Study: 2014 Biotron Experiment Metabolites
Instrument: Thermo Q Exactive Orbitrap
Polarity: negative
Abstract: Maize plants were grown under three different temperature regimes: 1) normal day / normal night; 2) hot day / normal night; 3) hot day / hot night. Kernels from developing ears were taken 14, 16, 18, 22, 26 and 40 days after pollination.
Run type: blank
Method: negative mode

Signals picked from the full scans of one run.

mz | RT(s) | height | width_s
146.9610 | 499 | 1.1e5 | 9
111.0086 | 499 | 2.1e4 | 4
232.9445 | 500 | 1.5e5 | 485
91.0125 | 500 | 4.0e4 | 11
174.9262 | 500 | 1.7e4 | 4
111.0085 | 500 | 2.3e4 | 3
308.9116 | 500 | 2.2e4 | 8
256.9369 | 500 | 1.8e4 | 6
186.1135 | 501 | 1.1e5 | 4
191.9285 | 501 | 2.0e4 | 7
274.8856 | 501 | 1.8e4 | 6
192.9706 | 501 | 1.7e4 | 1
524.8474 | 502 | 1.7e4 | 2
126.9792 | 502 | 1.3e5 | 167
75.0080 | 502 | 6.9e4 | 2
110.0245 | 502 | 1.9e4 | 14
106.0408 | 502 | 1.7e4 | 7
213.9636 | 503 | 2.1e4 | 6
308.9154 | 503 | 2.0e4 | 9
443.8650 | 503 | 2.0e4 | 5
379.9214 | 504 | 2.1e4 | 4
146.9235 | 504 | 8.4e4 | 113
202.9609 | 504 | 2.3e4 | 4
146.9610 | 505 | 1.1e5 | 27
125.0242 | 505 | 1.9e4 | 9
111.0085 | 505 | 2.0e4 | 3
96.9597 | 505 | 1.4e5 | 41
75.0080 | 505 | 7.2e4 | 3
390.9004 | 505 | 1.7e4 | 10
114.9897 | 506 | 8.3e4 | 128
402.8980 | 506 | 2.0e4 | 2
174.9337 | 506 | 1.8e4 | 8
312.9353 | 506 | 1.7e4 | 2
582.8798 | 506 | 1.6e4 | 4
247.1184 | 506 | 2.2e4 | 4
130.9656 | 506 | 1.8e4 | 10
89.0240 | 506 | 1.0e5 | 25
92.9275 | 506 | 2.1e4 | 4
118.9267 | 507 | 6.8e4 | 6
212.9789 | 507 | 1.7e4 | 11
141.0305 | 508 | 1.7e4 | 10
75.0080 | 508 | 7.4e4 | 3
78.9584 | 508 | 2.6e4 | 22
123.0200 | 509 | 1.8e4 | 19
140.9862 | 510 | 3.2e4 | 20
112.9724 | 510 | 3.8e4 | 17
181.0715 | 510 | 1.7e4 | 7
187.9415 | 510 | 2.3e4 | 12
259.9088 | 511 | 2.3e4 | 3
266.8476 | 511 | 1.8e4 | 9
90.9807 | 511 | 2.5e4 | 4
217.1077 | 511 | 1.7e4 | 4
75.0080 | 512 | 7.2e4 | 3
118.9268 | 512 | 5.8e4 | 2
440.8891 | 512 | 3.9e4 | 107
198.8941 | 512 | 2.9e4 | 20
414.8894 | 512 | 1.8e4 | 3
136.0152 | 512 | 1.8e4 | 3
131.0348 | 513 | 1.9e4 | 4
134.0471 | 513 | 1.6e4 | 2
352.8532 | 513 | 1.6e4 | 1
185.0817 | 514 | 2.2e4 | 5
144.9234 | 514 | 1.2e5 | 20
187.0975 | 514 | 2.3e4 | 10
304.9138 | 515 | 1.0e5 | 262
189.8888 | 515 | 2.1e4 | 2
92.0066 | 517 | 1.7e5 | 2
159.8937 | 517 | 1.7e4 | 3
75.0080 | 517 | 7.2e4 | 4
314.8738 | 517 | 1.6e4 | 3
92.0064 | 518 | 1.8e5 | 5
118.9267 | 518 | 6.2e4 | 3
256.9203 | 518 | 2.1e4 | 4
361.2224 | 519 | 1.6e4 | 3
166.9077 | 519 | 5.1e4 | 85
112.9544 | 519 | 2.3e4 | 13
90.9808 | 519 | 2.2e4 | 4
113.0180 | 519 | 2.1e4 | 9
139.0035 | 519 | 1.8e4 | 4
263.0507 | 520 | 4.0e4 | 4
87.9248 | 520 | 1.7e4 | 7
96.9597 | 520 | 1.5e5 | 13
195.0634 | 520 | 7.8e4 | 5
266.8475 | 521 | 2.5e4 | 2
159.0661 | 521 | 2.0e4 | 7
508.8754 | 521 | 1.8e4 | 5
257.0342 | 521 | 1.6e4 | 2
174.0849 | 521 | 3.2e4 | 6
115.0148 | 521 | 2.4e4 | 34
194.9884 | 522 | 8.5e4 | 51
174.9339 | 522 | 2.0e4 | 2
104.9537 | 523 | 1.2e5 | 106
384.8613 | 523 | 1.7e4 | 10
118.9267 | 524 | 7.5e4 | 5
114.0195 | 524 | 1.9e4 | 6
121.0295 | 525 | 5.4e4 | 38
187.9415 | 525 | 2.1e4 | 14
80.9742 | 525 | 8.1e4 | 291
166.9241 | 525 | 7.3e4 | 306
118.9267 | 525 | 5.9e4 | 1
174.9338 | 525 | 1.8e4 | 4
110.0245 | 525 | 1.7e4 | 2
92.9743 | 525 | 1.6e4 | 2
87.0082 | 526 | 1.9e5 | 4
122.0248 | 526 | 2.5e4 | 28
140.9861 | 526 | 3.1e4 | 12
370.8849 | 526 | 1.8e4 | 2
92.9275 | 526 | 1.6e4 | 3
106.0408 | 527 | 1.8e4 | 8
183.9915 | 527 | 2.7e4 | 19
130.9925 | 527 | 2.5e4 | 34
102.9332 | 527 | 1.6e4 | 5
266.8475 | 528 | 1.7e4 | 6
78.9584 | 528 | 2.6e4 | 16
250.9646 | 528 | 2.0e4 | 16
443.8651 | 528 | 1.7e4 | 11
140.9861 | 529 | 2.9e4 | 2
96.9597 | 529 | 1.4e5 | 4
274.8855 | 529 | 1.7e4 | 4
118.9267 | 529 | 6.1e4 | 4
361.2225 | 529 | 5.3e4 | 6
91.0267 | 529 | 2.4e4 | 7
582.8802 | 529 | 2.0e4 | 9
153.0191 | 529 | 1.8e4 | 3
112.9722 | 530 | 3.5e4 | 8
261.1341 | 530 | 2.5e4 | 4
232.9142 | 530 | 8.0e4 | 285
217.1077 | 530 | 3.1e4 | 3
113.0168 | 530 | 2.6e4 | 32
178.9487 | 531 | 9.4e4 | 307
261.0351 | 531 | 2.2e4 | 8
118.9267 | 531 | 5.8e4 | 2
222.9195 | 531 | 1.7e4 | 4
248.8998 | 531 | 1.7e4 | 2
427.8578 | 532 | 1.6e4 | 2
189.8889 | 532 | 1.8e4 | 2
96.9597 | 533 | 1.5e5 | 3
123.0200 | 533 | 1.6e4 | 3
239.0536 | 533 | 4.4e4 | 8
187.0975 | 533 | 2.5e4 | 9
180.9891 | 534 | 3.1e4 | 3
172.0696 | 534 | 2.3e4 | 8
302.8987 | 534 | 2.0e4 | 10
336.8558 | 534 | 1.9e4 | 4
96.9597 | 535 | 1.5e5 | 4
118.9267 | 535 | 5.7e4 | 4
99.9253 | 535 | 1.7e4 | 7
384.8841 | 536 | 2.3e4 | 10
314.8739 | 536 | 1.6e4 | 6
89.0240 | 536 | 1.0e5 | 16
307.8899 | 536 | 1.8e4 | 13
145.9306 | 536 | 7.7e4 | 3
92.0064 | 537 | 1.7e5 | 2
118.9267 | 537 | 6.0e4 | 2
156.9252 | 537 | 1.9e4 | 4
157.0867 | 537 | 3.7e4 | 15
140.9861 | 537 | 3.4e4 | 9
194.9665 | 537 | 3.1e4 | 125
225.0614 | 537 | 1.7e4 | 7
175.0975 | 538 | 2.6e4 | 14
142.9960 | 538 | 2.5e4 | 22
125.0243 | 538 | 1.8e4 | 9
199.8989 | 538 | 1.6e4 | 7
156.8946 | 538 | 1.7e4 | 3
297.9000 | 538 | 1.7e4 | 9
200.1290 | 539 | 4.7e4 | 4
261.1340 | 539 | 5.5e4 | 4
201.1131 | 540 | 1.6e4 | 3
96.9597 | 540 | 1.4e5 | 6
308.9157 | 540 | 2.1e4 | 10
191.9321 | 541 | 3.8e4 | 8
342.8721 | 541 | 1.9e4 | 9
302.8988 | 541 | 2.3e4 | 4
190.8881 | 541 | 1.6e4 | 4
118.9267 | 542 | 6.0e4 | 3
257.1391 | 542 | 1.9e4 | 5
92.0249 | 542 | 1.7e4 | 1
144.9234 | 543 | 1.2e5 | 34
89.0240 | 543 | 1.1e5 | 13
100.9333 | 543 | 7.3e4 | 37
96.0087 | 544 | 1.8e4 | 4
588.8967 | 544 | 2.0e4 | 4
168.9891 | 544 | 1.8e4 | 4
135.0200 | 544 | 1.8e4 | 6
266.8476 | 545 | 1.7e4 | 3
414.8896 | 546 | 1.7e4 | 4
78.9584 | 547 | 2.4e4 | 10
96.9597 | 547 | 1.5e5 | 5
118.9267 | 548 | 6.1e4 | 2
112.9544 | 548 | 2.5e4 | 9
359.8701 | 548 | 2.2e4 | 4
179.0746 | 548 | 4.6e4 | 5
236.9296 | 548 | 2.1e4 | 9
173.0817 | 549 | 4.1e4 | 6
361.2225 | 549 | 6.7e4 | 7
146.9610 | 549 | 1.2e5 | 27
390.9006 | 549 | 2.1e4 | 11
429.2096 | 549 | 1.6e4 | 4
143.0349 | 549 | 1.6e4 | 4
145.9306 | 550 | 8.7e4 | 27
